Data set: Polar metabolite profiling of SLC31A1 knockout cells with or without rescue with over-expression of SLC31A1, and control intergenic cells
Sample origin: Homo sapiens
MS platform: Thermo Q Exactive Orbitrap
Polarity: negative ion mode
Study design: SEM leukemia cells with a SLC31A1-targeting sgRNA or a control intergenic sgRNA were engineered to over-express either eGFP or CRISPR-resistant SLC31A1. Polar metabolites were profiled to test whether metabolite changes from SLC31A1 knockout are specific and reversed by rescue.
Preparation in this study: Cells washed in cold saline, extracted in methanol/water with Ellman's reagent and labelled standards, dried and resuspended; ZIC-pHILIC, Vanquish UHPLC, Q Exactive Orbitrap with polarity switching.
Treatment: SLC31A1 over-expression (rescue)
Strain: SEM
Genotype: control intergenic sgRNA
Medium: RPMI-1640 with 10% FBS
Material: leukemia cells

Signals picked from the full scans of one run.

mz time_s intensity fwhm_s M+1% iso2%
154.996 625 2.6e5 11 - -
390.982 626 1.2e6 11 15 -
372.971 627 1.1e6 12 15 6
447.959 627 6.7e5 8 23 -
157.014 627 5.7e5 14 - -
273.942 627 4.4e5 11 - -
217.016 627 4.4e5 18 - -
468.959 627 3.2e5 10 29 -
371.975 627 3.0e5 11 - -
465.970 628 4.6e5 8 25 17
408.047 628 3.0e6 9 - -
290.945 628 2.9e6 13 13 3
383.047 628 2.6e6 10 12 1
401.058 628 2.0e6 11 - -
229.944 628 4.4e5 13 - -
487.021 628 4.2e5 10 - -
202.072 628 4.1e5 30 - -
197.996 628 3.6e5 29 - -
117.929 628 3.3e5 45 - -
235.046 628 2.7e5 6 - -
425.004 628 2.6e5 9 - -
419.069 629 6.1e5 11 - -
427.054 630 3.4e6 9 15 -
390.037 630 2.9e6 9 - -
99.009 630 2.8e6 22 - -
85.030 630 1.6e6 22 - -
363.038 630 1.4e6 13 16 -
96.977 630 9.1e5 22 - -
127.004 630 8.8e5 13 - -
173.009 630 7.4e5 19 - -
245.030 630 6.0e5 12 - -
218.030 630 5.7e5 40 - -
154.014 630 5.4e5 37 - -
463.954 630 5.2e5 16 - -
308.956 630 5.1e5 10 - -
130.999 630 4.5e5 22 - -
362.042 630 4.2e5 10 - -
197.979 630 3.6e5 13 - -
272.935 630 3.2e5 13 - -
112.012 630 2.8e5 19 - -
153.990 630 2.7e5 14 - -
397.043 630 2.6e5 16 - -
426.058 631 7.3e5 10 - -
381.049 631 5.9e5 16 - -
249.025 631 3.7e5 17 - -
134.895 631 1.7e6 51 - -
130.023 631 1.1e6 26 - -
83.014 631 8.4e5 19 - -
152.981 631 6.2e5 19 - -
293.052 631 5.5e5 11 16 -
100.040 631 4.5e5 30 - -
421.024 631 3.5e5 10 - -
402.061 631 2.7e5 11 37 -
111.020 631 2.6e5 51 - -
379.033 633 1.7e6 16 14 5
251.041 633 1.6e6 16 9 -
399.042 633 6.7e5 8 - -
136.892 633 6.4e5 50 - -
304.946 633 5.2e5 12 - -
503.016 633 3.4e5 11 - -
345.027 633 3.4e5 10 - -
110.025 633 2.9e5 40 - -
440.998 634 5.1e5 13 20 -
228.996 635 1.6e6 13 7 -
118.998 635 7.6e5 13 - -
189.021 635 7.3e5 14 - -
246.938 635 3.8e5 12 - -
417.053 635 2.9e5 11 - -
415.037 636 2.9e6 8 13 3
456.993 636 3.7e5 9 - -
310.988 636 1.4e6 12 12 -
127.004 636 1.1e6 11 - -
233.011 636 1.0e6 13 - -
437.019 636 9.9e5 10 26 -
266.999 636 7.8e5 13 - -
242.945 636 6.8e5 12 - -
361.022 636 5.8e5 13 17 -
102.028 636 5.8e5 16 - -
459.001 636 4.8e5 11 19 -
438.982 636 3.5e5 8 10 -
231.027 636 2.6e5 12 - -
232.015 636 2.6e5 11 - -
245.940 638 1.2e6 13 23 -
378.037 638 4.7e5 15 - -
388.966 638 4.6e5 16 16 -
262.950 638 2.9e5 13 - -
185.006 638 2.7e5 10 - -
309.992 639 3.1e5 11 - -
200.950 639 1.5e6 18 - -
140.012 639 6.7e5 13 - -
479.949 639 4.0e5 12 19 -
263.041 639 2.7e5 16 - -
453.994 641 1.7e6 10 - -
602.988 641 8.4e5 10 26 10
229.012 641 7.7e5 11 - -
156.960 641 6.9e5 8 - -
641.945 641 3.4e5 8 - -
232.925 641 3.3e5 4 - -
197.996 641 3.0e5 6 - -
184.025 641 2.8e5 11 - -
258.921 641 2.7e5 8 - -
272.883 643 7.3e5 6 - -
78.959 643 6.0e5 6 - -
205.035 643 4.8e5 10 - -
454.997 643 2.6e5 11 - -
302.052 644 4.9e5 21 13 -
88.988 644 4.4e5 18 - -
502.952 644 4.2e5 10 - -
433.943 644 3.0e5 5 23 -
449.938 645 4.6e5 6 - -
369.031 645 3.2e5 8 - -
376.021 646 3.2e6 8 - -
394.031 646 1.7e6 11 - -
103.004 646 1.3e6 11 - -
100.934 646 8.2e5 38 - -
480.983 646 6.6e5 17 11 -
423.983 646 6.2e5 7 13 -
154.014 646 5.9e5 66 - -
274.935 646 4.9e5 10 - -
116.035 646 3.1e5 29 - -
259.022 647 1.4e6 12 - -
142.944 647 2.7e6 27 - -
365.017 647 1.4e6 27 - -
203.000 647 7.8e5 21 - -
175.025 647 4.6e5 11 - -
204.944 647 3.6e5 24 - -
197.895 647 3.1e5 16 - -
176.936 647 2.9e5 10 - -
143.944 647 2.8e5 14 - -
419.928 649 9.7e5 8 - -
178.007 649 8.2e5 19 - -
316.937 649 5.7e5 14 - -
105.015 649 4.6e5 8 - -
296.963 649 3.5e5 11 - -
492.943 649 3.2e5 10 - -
224.978 649 3.1e5 9 - -
333.059 651 2.3e6 12 - -
78.959 651 1.4e6 18 - -
198.986 651 9.2e5 18 - -
376.998 651 5.5e5 8 - -
174.947 651 5.4e5 16 - -
194.946 651 3.7e5 13 - -
283.264 651 2.7e5 25 - -
179.008 651 2.6e5 14 - -
106.023 652 2.8e6 22 - -
363.025 652 1.8e6 11 - -
363.021 652 1.6e6 8 - -
280.978 652 1.5e6 20 - -
355.016 652 1.1e6 16 - -
71.014 652 1.0e6 10 - -
363.032 652 6.2e5 12 - -
178.884 652 5.4e5 18 - -
218.035 652 5.2e5 13 - -
90.752 652 4.6e5 11 - -
292.020 652 3.7e5 10 - -
367.032 652 3.6e5 6 - -
347.002 654 2.8e6 10 10 -
196.895 654 2.1e6 19 - -
396.971 654 1.9e6 19 - -
219.031 654 1.9e6 13 - -
274.025 654 1.8e6 8 - -
268.916 654 1.4e6 9 - -
80.965 654 1.3e6 208 - -
246.030 654 1.2e6 10 11 27
107.024 654 7.8e5 22 - -
125.024 654 6.0e5 14 - -
564.963 654 5.2e5 11 - -
299.015 654 4.2e5 8 - -
436.055 654 4.1e5 5 - -
282.967 654 4.0e5 13 - -
100.040 654 3.6e5 16 - -
236.041 654 3.6e5 16 - -
193.035 654 3.3e5 16 - -
217.030 654 3.2e5 11 - -
277.033 654 3.1e5 6 - -
334.063 654 2.9e5 11 - -
398.979 654 2.9e5 10 - -
352.982 655 1.0e6 12 - -
236.988 655 8.4e5 13 - -
105.023 655 6.2e5 18 - -
232.939 655 6.0e5 18 - -
278.981 655 5.7e5 8 - -
131.015 655 4.8e5 16 - -
279.981 655 4.7e5 16 - -
221.060 655 4.4e5 11 - -
319.031 655 4.4e5 7 - -
474.949 655 4.0e5 11 - -
443.030 655 3.9e5 10 - -
308.992 655 3.1e5 8 - -
159.030 655 3.1e5 16 - -
272.041 655 2.7e5 13 - -
159.011 655 2.7e5 8 - -
321.064 657 1.0e6 9 10 -
170.993 657 3.1e6 11 9 -
348.026 657 2.7e6 13 - -
76.970 657 2.2e6 14 - -
395.064 657 1.7e6 13 12 -
290.020 657 1.2e6 13 13 -
305.032 657 1.1e6 8 13 -
201.038 657 8.1e5 13 - -
333.027 657 7.3e5 16 - -
215.033 657 6.9e5 14 - -
205.052 657 6.3e5 14 - -
283.030 657 5.8e5 8 - -
192.051 657 5.5e5 13 - -
221.012 657 5.4e5 13 - -
133.019 657 5.2e5 14 - -
572.977 657 5.1e5 22 - -
293.069 657 4.5e5 8 - -
318.992 657 4.5e5 11 - -
394.068 657 4.4e5 11 - -
141.019 657 4.3e5 18 - -
391.032 657 3.9e5 6 - -
318.996 657 3.7e5 6 - -
154.996 657 3.7e5 30 - -
304.036 657 3.1e5 8 - -
430.959 657 2.9e5 11 - -
314.966 657 2.7e5 6 - -
113.024 657 2.6e5 13 - -
332.031 657 2.6e5 14 - -
360.944 658 9.8e5 16 - -
358.956 658 7.3e5 13 - -
445.054 659 9.3e5 11 10 -
422.039 659 9.1e5 8 16 -
375.938 659 7.3e5 8 - -
392.028 659 6.7e5 10 - -
367.058 659 5.8e5 10 - -
208.993 659 4.0e5 21 - -
428.028 659 3.5e5 12 - -
320.067 659 3.2e5 10 - -
371.538 659 3.1e5 12 - -
421.043 659 3.0e5 10 - -
397.975 659 2.8e5 11 - -
378.049 659 2.6e5 10 - -
359.948 659 2.6e5 6 - -
708.022 660 9.0e5 10 30 20
289.034 660 8.8e5 14 14 12
127.004 660 6.3e5 16 - -
169.008 660 5.5e5 465 - -
353.507 660 5.0e5 5 - -
392.904 662 1.3e6 12 17 18
625.934 662 9.6e5 10 30 19
705.970 662 7.9e5 14 - -
547.967 662 7.8e5 14 24 -
198.004 662 7.3e5 21 - -
565.932 662 4.9e5 10 - -
744.084 662 3.9e5 14 - -
170.939 662 3.8e5 11 - -
85.030 662 2.9e5 14 - -
112.999 662 2.7e5 21 - -
195.906 662 2.7e5 11 - -
506.004 663 8.7e5 9 - -
528.459 663 7.4e5 8 30 -
281.464 663 6.7e5 12 26 -
105.023 663 5.6e5 10 - -
390.955 663 3.2e5 12 - -
143.916 663 3.1e5 8 - -
134.047 665 2.0e6 40 - -
119.035 665 1.9e6 10 - -
264.473 665 1.9e6 11 - -
335.043 665 1.2e6 10 - -
426.982 665 1.1e6 9 - -
549.940 665 1.1e6 12 - -
563.935 665 8.8e5 11 31 -
353.053 665 7.6e5 10 - -
149.009 665 5.8e5 11 - -
561.909 665 5.5e5 10 - -
259.926 665 4.0e5 8 - -
558.911 665 3.4e5 11 32 -
706.971 665 3.4e5 10 - -
197.997 665 3.2e5 8 - -
282.462 665 3.2e5 13 - -
334.046 665 3.1e5 8 - -
513.974 665 3.0e5 11 - -
217.035 665 2.9e5 13 - -
781.457 665 2.6e5 8 - -
158.925 665 2.6e5 10 - -
565.956 666 2.8e5 13 - -
347.007 667 1.4e6 10 16 -
449.939 667 9.5e5 8 21 -
289.937 667 7.9e5 6 - -
246.919 667 7.0e5 8 - -
142.999 667 4.8e5 13 - -
72.993 667 4.6e5 29 - -
346.010 667 3.8e5 11 - -
508.996 667 3.5e5 11 - -
311.470 667 2.8e5 9 - -
393.047 667 2.7e5 4 - -
108.992 667 2.6e5 34 - -
453.033 668 9.1e5 10 - -
249.042 668 3.4e5 8 - -
161.009 668 3.0e6 13 - -
376.021 668 1.6e6 11 - -
135.024 668 9.8e5 13 - -
479.949 668 9.1e5 16 34 -
535.038 668 3.9e5 8 - -
197.977 668 3.5e5 6 - -
364.021 668 3.4e5 4 - -
173.009 668 3.1e5 13 - -
181.025 668 2.7e5 18 - -
452.037 668 2.6e5 16 - -
567.053 669 7.3e5 13 12 -
277.037 669 3.7e5 16 - -
546.503 669 3.3e5 10 - -
191.020 670 3.5e6 14 - -
407.028 670 1.7e6 13 - -
735.980 670 1.6e6 13 36 -
378.037 670 8.4e5 11 - -
406.032 670 3.7e5 13 - -
295.067 670 3.3e5 20 - -
282.020 671 9.0e5 5 - -
367.487 671 3.9e5 13 - -
402.995 671 2.3e6 11 10 -
456.993 671 1.8e6 14 15 -
279.053 671 8.0e5 16 - -
103.004 671 6.9e5 14 - -
422.057 671 4.4e5 6 - -
161.036 671 4.0e5 170 - -
423.069 671 3.7e5 11 - -
80.012 671 2.8e5 6 - -
135.035 673 1.5e6 14 - -
152.989 673 9.2e5 8 - -
415.036 673 7.3e5 13 - -
134.988 673 3.2e5 13 - -
135.072 673 2.8e5 22 - -
148.994 673 2.8e5 13 - -
164.056 673 2.7e5 10 - -
137.034 675 1.9e6 18 - -
135.025 675 1.3e6 11 - -
307.048 675 9.6e5 14 - -
422.985 675 8.6e5 14 - -
105.757 675 5.7e5 18 - -
396.020 675 3.6e5 15 - -
392.986 675 3.4e5 8 - -
422.792 675 3.3e5 11 - -
306.052 675 3.3e5 11 - -
422.993 676 2.1e6 15 12 -
310.988 676 1.4e6 32 9 -
423.000 676 2.1e6 10 - -
426.032 676 1.4e6 12 - -
437.019 676 1.3e6 14 22 -
135.025 676 1.3e6 13 - -
228.996 676 1.2e6 24 - -
88.988 676 1.0e6 19 - -
423.062 676 1.0e6 14 - -
422.976 676 5.4e5 10 - -
421.997 676 5.1e5 12 - -
127.004 676 3.9e5 11 - -
394.043 676 3.4e5 13 - -
393.047 676 3.3e5 10 - -
233.011 676 2.8e5 13 - -
86.025 676 2.6e5 13 - -
351.038 678 2.6e6 29 12 -
76.970 678 2.0e6 22 - -
172.955 678 1.3e6 35 - -
157.012 678 8.0e5 26 - -
289.115 678 6.4e5 10 - -
459.001 678 6.3e5 16 23 -
130.087 678 3.0e5 19 - -
266.052 679 3.2e5 10 - -
135.025 679 9.8e5 11 - -
350.042 679 7.8e5 26 - -
742.069 679 4.1e5 13 - -
392.027 679 4.0e5 7 - -
309.992 679 3.7e5 26 - -
161.026 679 3.0e5 21 - -
276.017 679 2.9e5 5 - -
193.035 679 2.6e5 13 - -
189.052 679 2.6e5 10 - -
274.935 681 5.3e5 10 - -
282.009 681 3.1e5 11 - -
121.029 681 2.6e5 16 - -
308.938 681 2.6e5 8 - -
319.044 682 7.3e5 16 - -
321.027 683 1.9e6 28 - -
320.031 683 5.1e5 18 - -
289.937 683 4.9e5 14 - -
364.033 683 3.9e5 8 11 -
232.939 684 3.6e5 11 - -
259.022 684 2.9e5 11 - -
244.939 686 1.7e6 12 - -
285.073 686 1.4e6 11 15 -
132.030 686 1.4e6 11 - -
175.036 686 1.3e6 11 - -
144.923 686 7.0e5 19 - -
170.939 686 5.4e5 14 - -
136.040 686 5.3e5 451 - -
363.057 686 4.7e5 11 - -
204.944 686 3.8e5 14 - -
297.883 686 3.6e5 12 - -
572.977 686 3.0e5 12 - -
403.009 686 2.7e5 11 - -
96.977 687 9.5e5 10 - -
353.054 687 3.8e5 11 - -
429.088 688 9.2e5 10 13 -
184.986 689 6.9e5 16 - -
425.081 689 6.1e5 10 13 -
166.054 689 4.1e5 56 - -
295.885 689 3.5e5 18 - -
334.047 689 2.7e5 12 - -
